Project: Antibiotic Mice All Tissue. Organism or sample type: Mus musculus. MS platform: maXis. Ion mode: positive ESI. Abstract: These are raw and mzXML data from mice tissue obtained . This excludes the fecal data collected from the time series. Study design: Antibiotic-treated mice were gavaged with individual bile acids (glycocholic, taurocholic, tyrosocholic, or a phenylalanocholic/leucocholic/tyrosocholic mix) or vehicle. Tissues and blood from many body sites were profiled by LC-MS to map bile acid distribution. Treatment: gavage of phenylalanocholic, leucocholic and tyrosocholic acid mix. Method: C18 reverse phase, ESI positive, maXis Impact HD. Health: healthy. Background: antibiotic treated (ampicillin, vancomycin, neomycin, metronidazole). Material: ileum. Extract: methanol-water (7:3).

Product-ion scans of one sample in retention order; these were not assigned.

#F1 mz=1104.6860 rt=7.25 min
482.3155 999
483.3171 195
341.2972 184
524.3570 100
464.3093 97
809.5767 78
482.2716 67
504.2996 64
464.2661 61
184.0702 50
576.3785 50
184.0503 48
216.0563 48
484.3159 46
401.2359 45
805.5912 44
734.3187 43
828.5748 42

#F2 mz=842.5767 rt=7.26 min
546.3466 999
487.2723 330
547.3498 330
488.2773 128
146.9777 78
548.3548 50
342.3043 35
341.2987 34

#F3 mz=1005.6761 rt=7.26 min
524.3645 999
184.0698 907
525.3646 260
482.3142 110
546.3506 94
185.0782 83
526.3694 60
341.3011 50
526.2790 48
483.3257 37
519.7417 34

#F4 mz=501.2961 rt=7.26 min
461.2578 999
443.2425 190
462.2654 149
145.9952 97
184.0778 88
341.2962 83
219.1673 71
149.1294 64
296.1507 63
165.1309 62
481.3757 62
344.2031 61
149.0900 59
495.2404 57
294.1898 54

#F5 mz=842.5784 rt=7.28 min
546.3441 999
487.2748 576
547.3503 349
184.0714 80
341.2991 80
146.9783 75
488.2792 60
120.0830 57
548.3416 55
244.1145 52
121.0873 52
186.1579 45
376.1381 41
367.2559 38
175.0690 37
763.2328 37
546.2849 36
156.9859 35
487.1875 35
86.0949 34
182.1188 34
274.1485 34
529.2668 34
758.3976 33
171.0637 33
339.2706 33
746.3925 32
605.9387 30

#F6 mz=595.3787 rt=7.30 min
313.1511 999
137.0584 171
177.0868 107
191.1042 74
203.0666 65
233.0795 39
271.1456 37
163.0756 33
240.1156 32
314.1483 32
299.1239 31

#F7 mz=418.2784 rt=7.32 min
151.0682 999
136.0697 779
165.0487 495
123.0403 203
191.0977 164
152.0726 143
182.0747 118
107.0836 111
119.0462 109
192.1038 86
85.0271 69
147.0388 63
91.0540 60
178.0872 57
123.0722 56
137.0728 56
109.0586 53
163.0632 50
95.0843 48
144.0952 47
122.0978 46
161.0601 46
109.0830 43
272.0471 42
165.0164 41
169.0995 40
189.1138 38
223.0786 38
231.1756 38
136.0990 38
177.0757 38
143.0874 37
145.0880 37
207.1315 37
93.0695 36
121.0682 35

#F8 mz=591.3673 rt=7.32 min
151.0699 999
191.0996 320
175.0698 198
152.0744 117
205.1138 101
217.0794 99
291.0762 95
177.0825 63
247.0876 61
480.3454 61
165.0847 53
481.3498 40
141.0138 39
192.1031 38
293.0872 38
273.0625 37
137.0503 33

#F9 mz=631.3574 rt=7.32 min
455.3370 999
456.3425 685
199.0150 272
631.3658 182
277.2054 111
457.3360 98
456.2952 97
456.2497 75
152.0734 73
181.0145 62
121.1024 59
151.0750 52
153.0651 52
162.9893 48
166.0778 43
341.2219 42
543.3435 42
195.1156 41
239.1219 41
319.2046 40
184.1303 40
279.2320 40
439.2123 40
291.0985 39
259.0401 38
454.3468 38
613.3804 38
200.1763 37
613.2838 37
157.1265 36
191.1064 36
191.0690 36
456.2177 36

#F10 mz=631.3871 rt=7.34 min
455.3411 999
456.3462 257
199.0227 168
457.3376 69
455.2349 69
456.2918 69
151.0739 48
153.0729 42
613.3619 42
175.0683 33
192.0922 33

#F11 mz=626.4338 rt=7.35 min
151.0676 999
191.0999 239
175.0621 114
623.0450 106
152.0709 104
480.3333 89
184.0692 75
622.9805 75
291.0712 66
177.0858 61
205.1211 60
192.1066 55
480.2957 49
141.0003 42
184.0387 40
153.0795 39
205.0905 39
217.0911 39
439.3144 38
291.1086 35
415.3072 35
123.0787 34
165.0824 34
282.2703 34
415.3348 34
293.1222 33
481.3135 31
327.0929 30

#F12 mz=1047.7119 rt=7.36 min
524.3663 999
525.3688 323
524.2625 116
104.1068 80
184.0706 65
526.3750 53
524.1459 37
627.4744 36

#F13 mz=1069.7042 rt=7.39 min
546.3459 999
104.1053 274
1069.7128 251
547.3442 236
524.3592 94
487.2694 62
548.3470 51
184.0663 36
551.3517 32

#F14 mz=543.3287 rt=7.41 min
487.2897 999
487.2499 784
104.1058 543
488.2691 98
488.2244 85
341.2822 79
488.3087 78
146.9859 67
341.3118 58
146.9667 58
506.3246 50
184.0788 33
506.2639 32

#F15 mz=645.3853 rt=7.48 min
469.3797 999
470.3906 373
165.0901 202
199.0289 179
470.3415 128
471.3329 100
451.3745 54
166.0747 45
167.0959 44
487.2841 41
166.0938 38
95.0905 35
627.4131 34
165.0590 34
305.9932 34
627.3397 34
469.1818 33
190.0954 32
550.3857 31
560.3895 31
201.1329 30
206.0722 30
258.1203 30

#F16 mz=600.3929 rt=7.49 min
184.0727 999
104.1087 388
313.1528 301
314.1547 110
165.0907 89
125.0007 60
185.0775 53
184.0378 42
95.0826 42
349.2345 42
175.1450 41
208.0767 39
107.0679 38
546.3659 38
583.3645 38
105.1121 37
91.0558 35
181.1335 35
258.0912 34
341.3101 34
116.9755 34
216.1131 34
506.2629 34
582.3956 34
266.1150 32
135.1203 32
258.1138 32
597.3531 31
177.1666 30

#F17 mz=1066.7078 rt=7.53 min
165.0894 999
182.0779 576
444.3040 576
429.3676 537
445.3062 182
430.3615 133
183.0810 82
136.0636 73
167.0997 59
245.2249 58
605.3901 44
263.2269 39
569.3879 39
231.0854 38
426.3129 36
446.3043 36
398.2824 34
556.3323 34
447.3060 33
422.2615 33
313.2657 31
551.3588 31
287.2310 30
341.1161 30

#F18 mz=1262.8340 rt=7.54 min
429.3695 999
645.3844 536
165.0892 431
605.4006 422
430.3729 407
469.3698 86
606.3944 66
641.4052 63
551.3993 54
166.0896 53
546.3552 52
667.3803 51
646.4013 47
587.3803 46
410.3627 41
1082.6090 40

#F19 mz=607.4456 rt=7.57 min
607.4401 999
165.0866 830
337.2243 439
184.0719 155
337.1845 133
199.0144 110
293.1996 93
95.0829 93
338.2352 90
191.1007 85
217.0798 85
264.1161 73
135.0858 66
313.1842 61
177.0946 58
167.0830 56
169.0624 56
218.0303 56
546.3121 56
200.0194 55
157.0969 55
161.1140 54
140.0565 53
201.0170 51
179.0986 50
247.1254 49

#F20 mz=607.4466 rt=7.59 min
607.4486 999
337.2290 861
165.0898 394
338.2318 207
109.1025 108
151.0724 78
136.0706 67
166.0906 67
429.3624 66
147.1140 65
293.2023 54
253.1746 50
139.0377 48
320.3333 48
261.1736 46
184.0748 45
203.1683 44
605.4637 43
159.1095 42
166.0645 42
213.1484 42
225.1041 42
279.2204 42
127.0666 41
217.1247 41
334.1083 41
100.0783 40
172.0477 40
395.3583 40
399.3081 40
129.1037 40
148.1091 40
586.3151 40
124.0404 39
120.0882 38
311.0746 38

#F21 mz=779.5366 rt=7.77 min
401.2624 999
402.2663 280
184.0717 240

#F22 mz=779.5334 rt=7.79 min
401.2607 999
184.0707 423
402.2646 248

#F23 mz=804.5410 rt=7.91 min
184.0689 999
146.9802 415
621.4851 329
804.5408 273
622.4816 139
745.4752 115
86.0960 107
746.4716 102
427.2824 80
123.1128 78
747.4899 65
215.0911 55
603.5458 54
109.1036 50
167.1049 49
493.9806 46
599.4967 46
117.0642 44
623.4630 44
95.0864 42
136.0636 42
600.5172 41
137.0932 40
403.2639 40
449.3611 40
207.0839 39
219.1335 38
258.2299 38
312.1985 38
313.2708 38
203.1800 37
173.1566 36
279.2157 35
441.2462 35

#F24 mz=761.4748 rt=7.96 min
761.4741 999
184.0705 660
434.2655 133
185.0727 57
664.4275 41
717.4551 28
759.4675 24
177.1089 24
646.4073 24
182.0728 22
150.0593 21
665.4099 21

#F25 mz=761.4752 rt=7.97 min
761.4775 999
184.0711 727
434.2620 80
185.0722 75
664.4266 72
186.0774 32
665.4167 30
347.2455 22
646.4238 22

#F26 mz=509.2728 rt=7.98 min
509.2749 999
453.2201 128
279.2285 79
109.1043 73
264.2553 68
454.2134 64
195.0495 59
162.0385 57
135.1126 57
207.0841 56
121.0653 55
121.1052 55
370.3508 50
185.0055 49

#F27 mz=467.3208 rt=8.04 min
188.0663 999
159.0887 335
146.0599 196
132.0826 85
130.0670 70
189.0732 58
136.1233 49
160.0945 48
183.1110 47
189.0554 45
190.0792 43
331.2160 43
205.0972 42
240.2669 42

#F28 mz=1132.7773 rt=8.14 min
804.5452 999
805.5502 482
808.5724 207
806.5558 119
802.5305 76
803.5482 48
807.5784 45
745.4656 45
746.4732 43
809.5738 41
804.4536 36

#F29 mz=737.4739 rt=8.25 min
737.4763 999
184.0714 343
640.4217 92
693.4634 24
185.0784 23
166.0930 22
343.1946 19
594.4234 18
299.3141 16
403.2856 16
404.2704 16
642.4208 16
432.2392 14
410.2623 14
398.2114 14
361.1849 14
123.0284 13
349.2067 13
95.0893 13
350.2162 13
693.4028 13
243.1793 13
672.2427 13
277.1681 12
137.1336 12
352.1345 12
480.2657 12
694.4699 11
245.2243 11
716.4531 11
719.4512 11

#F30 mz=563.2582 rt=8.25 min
563.2577 999
504.2441 112
490.2311 49
505.2502 27
503.2451 25
179.1099 18
255.2117 18
86.1004 18
201.1706 17
548.2505 17
241.1861 15
303.9420 15
506.2511 15
